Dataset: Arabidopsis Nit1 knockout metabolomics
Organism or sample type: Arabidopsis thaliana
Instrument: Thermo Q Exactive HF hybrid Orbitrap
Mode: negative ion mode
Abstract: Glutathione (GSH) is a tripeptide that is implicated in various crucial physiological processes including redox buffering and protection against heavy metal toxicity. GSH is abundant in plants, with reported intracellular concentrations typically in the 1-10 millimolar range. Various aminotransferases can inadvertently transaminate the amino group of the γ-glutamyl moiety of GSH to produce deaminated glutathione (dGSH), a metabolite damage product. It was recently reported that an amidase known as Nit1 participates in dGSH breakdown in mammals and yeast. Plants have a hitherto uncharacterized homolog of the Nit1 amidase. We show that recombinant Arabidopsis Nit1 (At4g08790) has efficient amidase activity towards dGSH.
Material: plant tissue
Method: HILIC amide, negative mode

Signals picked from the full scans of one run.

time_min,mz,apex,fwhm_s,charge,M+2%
5.93,148.006,3.0e5,4,-,-
5.95,717.109,4.0e5,3,-,-
5.95,331.570,3.0e5,4,-,-
5.96,84.768,3.1e6,6,-,-
5.96,71.012,2.7e6,4,-,-
5.96,115.002,2.5e6,5,-,-
5.96,84.769,2.5e6,4,-,-
5.96,208.037,2.1e6,5,1,-
5.96,164.047,2.1e6,4,1,-
5.96,121.028,2.1e6,4,1,-
5.96,321.062,1.7e6,5,1,-
5.96,75.462,1.1e6,3,-,-
5.96,193.014,7.9e5,4,-,-
5.96,207.029,6.8e5,2,-,-
5.96,85.019,6.0e5,5,-,-
5.96,337.150,5.8e5,2,-,-
5.96,163.039,5.5e5,4,-,-
5.96,75.463,5.4e5,2,-,-
5.96,371.135,5.1e5,2,-,-
5.96,179.071,4.8e5,3,-,-
5.96,85.020,4.4e5,3,-,-
5.96,169.788,3.6e5,3,-,-
5.96,75.573,3.1e5,3,-,-
5.96,519.100,3.0e5,6,-,-
5.96,68.006,2.8e5,4,-,-
5.96,355.067,2.8e5,4,-,-
5.96,169.793,2.7e5,2,-,-
5.96,331.575,2.7e5,5,-,-
5.96,346.825,2.5e5,4,-,-
5.97,422.042,5.4e5,2,-,-
5.97,283.086,4.2e5,6,-,-
5.97,71.011,3.5e5,5,-,-
5.97,337.363,3.5e5,5,-,-
5.97,135.044,2.5e5,2,-,-
5.97,513.089,2.4e5,3,-,-
5.97,259.013,7.9e5,3,-,-
5.97,817.145,7.5e5,2,1,-
5.98,98.955,7.7e5,4,-,-
5.98,119.266,7.4e5,3,-,-
5.98,557.022,7.3e5,2,-,-
5.98,119.269,3.7e5,2,-,-
5.99,176.916,4.0e5,3,-,-
5.99,226.862,2.3e6,2,-,-
5.99,144.908,1.9e6,2,-,-
5.99,241.002,1.4e6,4,-,-
5.99,563.101,4.6e5,3,-,-
5.99,225.865,3.6e5,2,-,-
5.99,80.964,3.6e5,2,-,-
5.99,196.923,3.5e5,4,-,-
6.00,320.959,4.2e5,3,-,-
6.00,285.001,3.2e5,2,-,-
6.01,527.011,2.4e6,2,1,11
6.01,111.763,1.7e6,2,-,-
6.01,438.998,1.6e6,6,1,-
6.01,369.083,1.1e6,6,-,-
6.01,111.766,8.4e5,2,-,-
6.01,100.932,7.8e5,13,-,-
6.01,787.135,6.8e5,2,1,-
6.01,379.942,6.3e5,3,-,-
6.01,895.117,6.2e5,2,-,-
6.01,545.022,5.5e5,2,-,-
6.01,95.951,3.7e5,2,-,-
6.01,372.043,3.3e5,3,-,-
6.01,112.014,2.7e5,2,-,-
6.03,496.079,2.6e6,3,1,-
6.03,485.988,3.1e5,2,-,-
6.03,205.044,3.1e5,3,-,-
6.03,293.070,5.7e5,15,-,-
6.03,101.507,3.3e5,2,-,-
6.03,301.020,2.5e5,3,-,-
6.04,145.013,3.3e5,3,-,-
6.04,675.106,3.0e5,2,1,-
6.05,129.018,1.1e6,4,-,-
6.05,133.050,6.5e5,3,-,-
6.06,439.161,6.9e5,6,1,-
6.07,85.028,2.8e5,5,-,-
6.08,323.089,1.0e6,3,1,-
6.08,139.998,7.4e5,3,1,-
6.08,132.867,4.2e5,7,-,-
6.10,129.018,1.3e6,6,-,-
6.10,179.038,3.3e5,11,-,-
6.10,161.008,3.2e5,4,-,-
6.10,403.052,2.7e5,8,1,-
6.10,191.019,1.3e6,12,1,-
6.10,416.122,9.4e5,2,1,-
6.10,89.023,4.3e5,4,-,-
6.10,361.115,3.7e5,2,-,-
6.11,300.073,4.0e5,2,1,-
6.11,267.074,3.1e5,3,-,-
6.12,659.124,1.3e6,2,1,12
6.12,418.085,7.1e5,2,1,-
6.12,463.049,4.8e5,2,1,-
6.12,342.128,3.0e5,5,1,-
6.13,514.157,3.2e5,2,1,-
6.14,531.147,2.5e5,3,1,-
6.14,341.124,1.9e6,5,-,-
6.14,101.023,4.4e5,3,-,-
6.15,173.008,3.5e6,8,1,2
6.15,236.005,3.5e6,8,1,2
6.15,142.998,2.0e6,9,1,-
6.15,99.008,2.0e6,4,1,-
6.15,133.050,1.0e6,6,1,-
6.15,111.008,9.7e5,7,1,-
6.15,112.987,6.7e5,9,-,-
6.15,124.983,5.7e5,2,-,-
6.15,345.109,5.3e5,3,1,-
6.15,132.867,5.0e5,3,-,-
6.15,146.965,4.9e5,3,-,-
6.15,89.023,4.6e5,4,-,-
6.15,85.028,4.5e5,6,-,-
6.15,145.013,4.2e5,7,1,-
6.15,112.984,4.0e5,9,-,-
6.15,306.077,3.9e5,2,-,-
6.15,273.025,3.8e5,3,1,-
6.15,184.032,3.6e5,2,-,-
6.15,242.015,3.4e5,9,-,-
6.15,325.078,3.4e5,7,1,-
6.15,347.026,3.4e5,4,1,-
6.15,175.024,3.2e5,11,-,-
6.15,128.958,2.9e5,10,-,-
6.15,208.985,2.9e5,7,-,-
6.15,185.031,2.9e5,10,-,-
6.15,424.051,2.7e5,7,-,-
6.15,385.151,2.7e5,2,-,-
6.15,63.503,2.7e5,9,-,-
6.15,440.024,2.7e5,7,1,-
6.15,224.005,2.6e5,8,-,-
6.15,100.003,2.4e5,10,-,-
6.16,500.157,1.3e6,4,1,9
6.16,549.086,9.9e5,3,1,9
6.16,446.116,7.0e5,2,1,6
6.16,134.864,3.2e5,10,-,-
6.16,242.052,2.8e5,8,-,-
6.17,99.008,1.6e6,6,-,-
6.17,495.076,6.3e5,2,1,-
6.17,133.050,8.8e5,2,-,-
6.18,236.056,8.0e5,5,1,-
6.18,355.104,4.2e5,4,1,-
6.18,481.174,4.0e5,3,-,-
6.18,339.109,2.4e5,4,1,37
6.19,411.088,1.0e6,3,-,-
6.19,187.860,8.0e5,2,-,-
6.19,214.880,5.4e5,2,-,-
6.19,189.857,5.0e5,2,-,-
6.19,262.037,2.7e5,3,-,-
6.20,278.011,2.9e5,3,-,-
6.20,115.920,2.8e5,4,-,-
6.20,300.094,2.4e5,3,-,-
6.20,134.894,2.4e5,2,-,-
6.21,550.161,1.6e6,3,1,-
6.21,217.035,1.0e6,3,-,-
6.21,357.119,7.9e5,3,1,-
6.21,535.132,7.7e5,3,-,-
6.22,193.308,1.5e6,5,-,-
6.22,194.794,1.4e6,4,-,-
6.22,93.971,8.9e5,2,-,-
6.22,390.087,6.1e5,4,-,-
6.22,81.952,5.1e5,2,-,-
6.22,106.980,4.0e5,4,-,-
6.23,79.955,3.2e6,4,-,-
6.23,80.964,5.9e5,3,-,-
6.23,338.089,5.1e5,2,-,-
6.23,197.394,1.9e6,3,-,-
6.23,533.145,1.3e6,3,-,-
6.23,196.340,3.8e5,4,-,-
6.24,122.975,9.6e5,4,-,-
6.24,97.278,8.8e5,3,-,-
6.24,191.797,3.8e5,3,-,-
6.25,534.129,3.5e6,8,-,-
6.25,190.787,1.9e6,3,-,-
6.25,97.276,1.6e6,3,-,-
6.25,81.952,8.6e5,2,-,-
6.26,293.975,2.6e6,7,1,-
6.26,374.077,1.2e6,8,-,-
6.26,368.066,8.9e5,5,-,-
6.26,96.519,5.7e5,7,-,-
6.28,100.932,1.3e6,3,-,-
6.28,300.094,9.7e5,3,-,-
6.28,388.083,6.4e5,5,-,-
6.28,375.116,4.7e5,8,-,-
6.28,99.007,4.2e5,2,-,-
6.29,530.083,1.3e6,2,-,-
6.29,388.072,1.3e6,8,-,-
6.29,540.140,1.3e6,3,1,-
6.29,223.025,1.1e6,7,-,-
6.29,384.061,6.7e5,4,-,-
6.29,535.148,6.3e5,2,-,-
6.29,404.087,4.6e5,5,-,-
6.29,347.098,4.4e5,2,-,-
6.29,133.013,4.0e5,7,-,-
6.29,96.521,3.3e5,4,-,-
6.29,408.079,3.1e5,1,-,-
6.29,380.983,2.6e5,3,-,-
6.29,200.056,2.5e5,10,-,-
6.29,365.124,6.9e5,3,-,-
6.29,224.064,5.3e5,6,-,-
6.29,144.922,3.5e5,8,-,-
6.29,161.913,2.6e5,3,-,-
6.30,231.932,7.2e5,11,-,-
6.30,132.867,4.9e5,12,-,-
